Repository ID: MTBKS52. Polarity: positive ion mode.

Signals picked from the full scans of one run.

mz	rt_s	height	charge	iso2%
365.098	84	2.2e1	-	-
277.937	84	1.0e1	-	-
141.023	85	8.2e0	-	-
397.020	85	6.1e0	-	-
223.065	85	5.3e0	-	-
290.120	85	4.1e0	-	-
152.070	85	5.1e0	-	-
322.114	86	6.1e0	-	-
143.968	86	2.2e1	-	-
550.970	87	5.1e0	-	-
139.952	87	4.1e0	-	-
251.066	87	3.4e1	-	-
129.040	87	1.0e1	-	-
330.059	87	9.1e0	-	-
222.063	89	2.4e1	-	-
185.010	89	2.8e1	-	-
141.011	89	2.0e1	-	-
524.030	89	1.4e1	-	-
322.601	89	7.1e0	-	-
148.061	90	2.3e1	-	-
230.993	90	8.6e1	-	-
157.017	91	8.3e1	-	-
291.958	91	6.0e1	-	-
229.153	91	4.2e1	-	-
130.005	91	9.4e0	-	-
166.071	94	7.1e0	-	-
186.951	94	2.3e1	-	-
142.956	94	1.0e1	-	-
365.148	95	6.1e0	-	-
128.947	95	2.2e1	-	-
145.948	96	1.4e1	-	-
111.035	97	1.6e1	-	-
228.971	98	2.5e1	-	-
102.102	98	3.0e0	-	-
118.954	98	7.1e0	-	-
112.961	99	5.1e0	-	-
154.971	100	9.5e0	-	-
130.969	101	4.8e1	-	-
102.094	101	5.1e0	-	-
102.009	102	4.1e0	-	-
